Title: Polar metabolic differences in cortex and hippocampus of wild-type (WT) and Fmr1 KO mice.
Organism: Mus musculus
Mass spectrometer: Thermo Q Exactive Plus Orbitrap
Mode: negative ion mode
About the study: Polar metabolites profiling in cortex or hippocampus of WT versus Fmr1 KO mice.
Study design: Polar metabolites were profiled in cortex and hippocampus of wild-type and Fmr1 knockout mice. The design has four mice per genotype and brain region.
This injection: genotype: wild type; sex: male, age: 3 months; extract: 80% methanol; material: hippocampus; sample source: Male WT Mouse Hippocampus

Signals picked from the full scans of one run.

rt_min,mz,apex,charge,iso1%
10.02,263.475,2.3e5,-,-
10.02,96.008,1.9e5,-,-
10.02,225.061,1.6e5,-,-
10.02,162.048,1.6e5,-,-
10.02,96.972,1.5e5,-,-
10.02,300.979,9.8e4,-,-
10.02,113.023,9.6e4,-,-
10.02,177.040,9.0e4,-,-
10.02,169.993,8.6e4,-,-
10.02,296.869,7.6e4,-,-
10.02,459.032,7.4e4,-,-
10.02,329.021,6.9e4,-,-
10.02,246.968,5.0e4,-,-
10.02,238.899,5.0e4,-,-
10.02,96.999,5.0e4,-,-
10.02,435.054,4.6e4,-,-
10.02,384.984,4.4e4,-,-
10.03,323.029,3.0e5,-,-
10.03,528.960,1.2e5,-,-
10.03,398.956,1.1e5,-,-
10.03,316.954,1.0e5,-,-
10.03,379.069,7.7e4,-,-
10.03,545.969,4.5e4,-,-
10.05,359.120,2.6e5,1,25
10.05,326.934,1.7e5,-,-
10.05,367.105,1.3e5,1,17
10.05,308.978,8.9e4,-,-
10.05,237.902,7.6e4,-,-
10.05,175.946,6.9e4,-,-
10.05,188.019,5.7e4,-,-
10.05,708.022,5.6e4,-,-
10.05,366.109,4.6e4,-,-
10.05,325.520,3.6e5,2,21
10.05,299.015,1.9e5,1,10
10.05,609.088,6.5e4,-,-
10.05,643.026,4.2e4,-,-
10.07,125.023,4.6e5,-,-
10.07,403.999,4.5e5,1,29
10.07,279.567,3.0e5,2,24
10.07,152.985,3.0e5,-,-
10.07,285.019,2.6e5,-,-
10.07,317.099,1.8e5,-,-
10.07,159.029,1.4e5,-,-
10.07,562.139,1.3e5,-,-
10.07,205.052,1.1e5,-,-
10.07,219.036,1.1e5,-,-
10.07,593.124,9.0e4,-,-
10.07,255.913,8.1e4,-,-
10.07,323.079,8.0e4,-,-
10.07,283.030,7.8e4,-,-
10.07,235.013,6.6e4,-,-
10.07,221.012,6.1e4,-,-
10.07,74.992,5.8e4,-,-
10.07,141.263,4.5e4,-,-
10.07,180.054,4.3e4,-,-
10.07,323.068,4.2e4,-,-
10.07,542.929,4.2e4,-,-
10.07,234.913,1.0e5,-,-
10.07,397.079,9.1e4,-,-
10.07,236.988,4.5e4,-,-
10.07,453.020,4.4e4,-,-
10.07,421.066,4.2e4,-,-
10.09,394.067,2.6e5,-,-
10.09,141.018,2.6e5,-,-
10.09,189.051,2.5e5,-,-
10.09,75.007,2.5e5,-,-
10.09,201.037,2.4e5,-,-
10.09,396.067,1.5e5,-,-
10.09,137.033,1.3e5,-,-
10.09,286.070,1.1e5,-,-
10.09,328.937,9.2e4,-,-
10.09,211.001,8.3e4,-,-
10.09,226.996,7.4e4,-,-
10.09,533.103,7.3e4,-,-
10.09,143.034,6.9e4,-,-
10.09,201.113,6.3e4,-,-
10.09,372.051,4.4e4,-,-
10.10,272.000,1.8e5,-,-
10.10,503.092,1.7e5,-,-
10.10,349.054,1.2e5,-,-
10.10,668.148,7.7e4,-,-
10.10,623.134,7.5e4,-,-
10.10,601.244,6.7e4,-,-
10.10,540.994,6.3e4,-,-
10.10,362.996,5.9e4,-,-
10.10,390.955,5.3e4,-,-
10.10,482.102,5.3e4,-,-
10.12,136.032,4.5e5,-,-
10.12,303.065,2.2e5,-,-
10.12,282.963,1.6e5,-,-
10.12,285.056,1.0e5,-,-
10.12,111.019,1.0e5,-,-
10.12,75.771,6.7e4,-,-
10.12,178.977,5.2e4,-,-
10.12,342.929,4.6e4,-,-
10.12,220.178,4.1e4,-,-
10.12,373.035,2.6e5,-,-
10.12,372.039,7.7e4,-,-
10.14,354.984,2.2e5,-,-
10.14,309.506,1.2e5,-,-
10.14,179.048,1.2e5,-,-
10.14,282.522,1.1e5,-,-
10.14,324.919,1.0e5,-,-
10.14,425.006,8.6e4,-,-
10.14,193.035,8.5e4,-,-
10.14,465.150,6.9e4,-,-
10.14,290.949,6.2e4,-,-
10.14,151.539,5.8e4,-,-
10.14,522.042,5.3e4,-,-
10.14,147.048,5.2e4,-,-
10.15,461.028,2.3e5,-,-
10.15,226.035,1.8e5,1,18
10.15,629.275,1.5e5,-,-
10.15,241.083,1.2e5,-,-
10.15,306.091,8.0e4,-,-
10.15,587.030,7.7e4,-,-
10.15,576.091,5.8e4,-,-
10.15,341.109,5.1e4,-,-
10.15,397.068,4.3e4,-,-
10.17,96.008,4.0e5,-,-
10.17,306.908,1.8e5,-,-
10.17,262.963,1.7e5,-,-
10.17,170.996,1.4e5,-,-
10.17,444.091,9.5e4,-,-
10.17,377.013,8.9e4,-,-
10.17,156.066,8.6e4,-,-
10.17,154.086,7.1e4,-,-
10.17,252.924,5.5e4,-,-
10.17,345.040,5.3e4,-,-
10.17,615.260,1.7e5,1,32
10.17,519.994,5.4e4,-,-
10.17,326.993,5.4e4,-,-
10.17,406.183,4.3e4,-,-
10.19,460.028,2.4e5,-,-
10.19,742.069,2.3e5,1,36
10.19,481.050,1.2e5,-,-
10.19,289.115,8.9e4,-,-
10.19,314.019,8.7e4,-,-
10.19,643.291,7.6e4,-,-
10.19,162.957,7.4e4,-,-
10.19,537.073,6.2e4,-,-
10.19,91.027,5.9e4,-,-
10.19,244.952,5.9e4,-,-
10.19,303.029,4.1e4,-,-
10.19,303.069,1.5e5,-,-
10.19,482.010,1.4e5,-,-
10.19,423.023,9.5e4,-,-
10.21,400.993,2.5e5,1,16
10.21,83.024,1.2e5,-,-
10.21,155.045,8.3e4,-,-
10.21,184.976,7.8e4,-,-
10.21,399.997,7.7e4,-,-
10.21,630.278,5.4e4,-,-
10.21,100.039,5.0e4,-,-
10.22,536.069,2.5e5,-,-
10.22,494.128,4.8e4,-,-
10.24,109.039,3.3e5,-,-
10.24,132.056,3.3e5,-,-
10.24,186.989,2.0e5,-,-
10.24,157.051,1.7e5,-,-
10.24,148.051,1.6e5,-,-
10.24,171.066,1.5e5,-,-
10.24,91.028,1.4e5,-,-
10.24,136.050,1.4e5,-,-
10.24,362.027,1.0e5,-,-
10.24,163.061,1.0e5,-,-
10.24,182.045,9.0e4,-,-
10.24,440.028,6.9e4,-,-
10.24,203.103,6.7e4,-,-
10.24,150.041,6.6e4,-,-
10.24,123.055,6.0e4,-,-
10.24,124.039,6.0e4,-,-
10.24,152.001,5.7e4,-,-
10.24,492.085,5.4e4,-,-
10.24,511.105,4.8e4,-,-
10.24,199.097,4.5e4,-,-
10.24,189.131,4.1e4,-,-
10.26,130.032,3.7e5,-,-
10.26,182.996,3.1e5,-,-
10.26,620.021,9.6e4,-,-
10.26,726.112,7.7e4,-,-
10.26,666.142,2.9e5,-,-
10.26,356.721,4.9e4,-,-
10.26,426.084,4.4e4,-,-
10.28,384.033,1.6e5,1,14
10.28,195.991,8.3e4,-,-
10.28,184.993,7.6e4,-,-
10.28,112.039,7.0e4,-,-
10.28,154.974,6.3e4,-,-
10.28,467.045,6.1e4,-,-
10.28,623.083,5.8e4,-,-
10.28,91.039,5.4e4,-,-
10.28,156.029,4.2e4,-,-
10.28,206.162,4.1e4,-,-
10.29,282.084,2.2e5,-,-
10.29,569.238,8.7e4,-,-
10.29,394.011,7.2e4,-,-
10.31,425.081,2.4e5,-,-
10.31,725.110,2.3e5,-,-
10.31,105.018,1.0e5,-,-
10.31,362.075,1.0e5,-,-
10.31,155.107,5.7e4,-,-
10.31,201.113,5.6e4,-,-
10.31,103.039,4.8e4,-,-
10.31,917.480,4.7e4,-,-
10.31,285.086,7.8e4,-,-
10.33,607.175,3.5e5,-,-
10.33,622.081,2.8e5,-,-
10.33,200.056,1.6e5,-,-
10.33,121.518,7.1e4,-,-
10.33,151.539,6.5e4,-,-
10.33,96.965,5.3e4,-,-
10.34,244.046,8.5e4,-,-
10.34,500.083,5.4e4,1,45
10.36,130.032,4.6e5,-,-
10.36,548.044,1.9e5,-,-
10.36,356.387,1.3e5,-,-
10.36,136.050,9.9e4,-,-
10.36,147.067,6.9e4,-,-
10.36,181.023,5.9e4,-,-
10.36,110.999,4.4e4,-,-
10.36,303.055,4.3e4,-,-
10.36,667.145,7.7e4,-,-
10.38,107.035,3.7e5,-,-
10.38,132.056,2.0e5,-,-
10.38,380.015,1.9e5,-,-
10.38,83.024,1.6e5,-,-
10.38,148.051,1.3e5,-,-
10.38,120.056,1.0e5,-,-
10.38,122.035,9.4e4,-,-
10.38,459.066,9.3e4,1,26
10.38,608.178,8.7e4,-,-
10.38,108.037,8.7e4,-,-
10.38,121.051,8.6e4,-,-
10.38,123.055,7.1e4,-,-
10.38,124.050,6.5e4,-,-
10.38,150.066,6.5e4,-,-
10.38,110.035,6.1e4,-,-
10.38,175.062,5.5e4,-,-
10.38,153.091,4.9e4,-,-
10.38,82.040,4.7e4,-,-
10.38,129.042,4.7e4,-,-
10.38,144.056,4.5e4,-,-
10.40,92.024,1.1e5,-,-
10.40,163.061,9.2e4,-,-
10.40,184.977,7.8e4,-,-
10.40,81.044,7.4e4,-,-
10.40,184.994,7.2e4,-,-
10.40,107.043,5.5e4,-,-
10.40,372.983,5.2e4,-,-
10.41,325.065,1.5e5,-,-
10.41,261.007,4.6e4,-,-
10.43,206.038,1.8e5,-,-
10.43,394.924,9.6e4,1,18
10.43,423.042,6.7e4,-,-
10.43,202.072,5.2e4,-,-
10.43,130.533,4.9e4,-,-
10.43,357.054,4.1e4,-,-
10.43,275.089,3.4e5,1,13
10.43,371.538,2.1e5,-,-
10.43,513.022,1.2e5,-,-
10.43,378.964,6.4e4,-,-
10.43,318.094,4.2e4,-,-
10.45,402.011,2.2e5,1,11
10.45,134.035,1.2e5,-,-
10.45,133.051,9.1e4,-,-
10.45,130.040,8.6e4,-,-
10.45,160.051,5.4e4,-,-
10.45,395.023,4.0e4,-,-
10.46,545.103,2.4e5,1,22
10.48,260.026,4.5e5,-,-
10.50,744.085,1.6e5,-,-
10.50,332.031,7.5e4,-,-
10.50,538.998,5.4e4,-,-
10.50,175.115,4.6e4,-,-
10.50,288.959,5.0e4,-,-
10.52,130.086,3.7e5,-,-
10.52,475.061,2.0e5,1,17
10.52,243.062,8.5e4,-,-
10.52,154.061,5.3e4,-,-
10.52,164.071,4.6e4,-,-
10.53,416.966,7.7e4,-,-
10.53,378.981,7.3e4,-,-
10.55,78.965,4.5e4,-,-
10.55,501.042,1.0e5,1,17
10.55,549.098,6.2e4,1,29
10.55,402.080,4.8e4,-,-
10.57,314.905,4.2e4,-,-
10.57,340.940,4.1e4,-,-
10.60,352.968,4.0e5,1,9
10.60,519.052,3.7e5,1,17
10.60,121.028,3.1e5,-,-
10.60,149.008,8.6e4,-,-
10.60,113.034,5.0e4,-,-
10.60,259.008,4.3e4,-,-
10.60,665.069,1.3e5,1,24
10.62,175.998,4.2e5,-,-
10.62,457.050,1.9e5,1,15
10.62,80.964,9.2e4,-,-
10.62,281.004,7.6e4,-,-
10.62,374.997,7.3e4,-,-
10.62,337.000,1.2e5,-,-
10.62,472.964,4.1e4,-,-
10.64,273.038,2.3e5,-,-
10.64,209.030,1.7e5,-,-
10.64,130.040,1.4e5,-,-
10.64,118.040,1.4e5,-,-
10.64,120.056,1.2e5,-,-
10.64,122.035,1.1e5,-,-
10.64,132.867,1.0e5,-,-
10.64,374.986,1.0e5,-,-
10.64,134.035,8.1e4,-,-
10.64,133.051,7.9e4,-,-
10.64,186.078,7.7e4,-,-
10.64,189.077,7.0e4,-,-
10.64,147.067,6.9e4,-,-
10.64,175.062,6.9e4,-,-
10.64,107.024,5.9e4,-,-
10.64,118.997,5.4e4,-,-
10.64,318.989,4.6e4,-,-
10.64,566.106,4.2e4,-,-
10.67,613.034,1.2e5,1,19
10.67,333.029,7.6e4,-,-
10.67,214.996,4.1e4,-,-
10.69,338.066,8.6e4,1,14
10.69,871.176,6.1e4,-,-
10.69,313.004,5.6e4,-,-
10.69,190.035,4.2e4,-,-
10.69,176.499,4.2e4,-,-
10.69,731.103,4.0e4,-,-
10.70,427.005,3.8e5,1,13
10.72,165.040,2.8e5,1,7
10.72,134.864,5.1e4,-,-
10.72,965.157,4.2e4,-,-
10.72,567.067,9.2e4,1,21
10.74,187.024,1.1e5,-,-
10.74,254.991,1.1e5,1,14
10.74,474.059,8.4e4,-,-
10.74,143.034,8.4e4,-,-
10.74,505.062,7.1e4,1,21
10.74,234.913,5.8e4,-,-
10.74,99.044,5.6e4,-,-
10.74,520.987,5.2e4,-,-
10.77,614.144,2.4e5,1,23
10.77,649.100,6.3e4,-,-
10.77,127.050,4.1e4,-,-
10.79,107.035,4.7e5,-,-
10.79,667.065,3.2e5,1,36
10.79,132.056,2.3e5,-,-
10.79,156.935,2.2e5,-,-
10.79,306.067,2.1e5,2,37
10.79,148.051,1.3e5,-,-
10.79,130.040,1.2e5,-,-
10.79,121.051,1.2e5,-,-
10.79,157.051,1.1e5,-,-
10.79,91.029,1.0e5,-,-
10.79,133.051,1.0e5,-,-
10.79,134.035,9.9e4,-,-
10.79,163.061,9.6e4,-,-
10.79,92.024,9.5e4,-,-
10.79,304.061,9.1e4,-,-
10.79,105.045,8.1e4,-,-
10.79,107.043,7.1e4,-,-
10.79,709.122,6.7e4,-,-
10.79,147.067,6.3e4,-,-
10.79,687.107,5.6e4,-,-
10.79,93.008,5.0e4,-,-
10.79,272.089,1.3e5,-,-
10.81,148.963,3.8e5,-,-
10.81,236.023,3.5e5,-,-
10.81,633.128,3.1e5,1,24
10.81,322.930,2.4e5,1,11
10.81,338.005,9.4e4,-,-
10.81,211.001,4.7e4,-,-
10.82,246.941,8.9e4,-,-
10.82,611.186,6.3e4,-,-
10.84,376.914,6.2e4,-,-
10.84,338.049,4.8e4,-,-
10.84,779.129,4.6e4,-,-
10.84,152.534,4.5e4,-,-
10.86,168.981,1.8e5,-,-
10.86,293.534,7.5e4,-,-
10.86,308.978,6.5e4,-,-
10.86,135.044,4.3e4,-,-
10.89,121.028,2.6e5,-,-
10.89,276.021,6.9e4,-,-
10.89,329.028,5.9e4,-,-
10.89,443.000,5.6e4,-,-
10.91,247.057,3.4e5,1,11
10.91,126.030,8.7e4,-,-
10.92,229.046,2.0e5,1,10
10.94,87.007,2.9e5,-,-
10.94,259.013,8.9e4,-,-
10.94,302.065,6.7e4,-,-
10.94,359.002,6.3e4,-,-
10.96,143.107,3.4e5,-,-
10.96,85.028,2.5e5,-,-
10.96,264.943,1.1e5,-,-
10.96,176.926,4.4e4,-,-
10.98,88.987,2.6e5,-,-
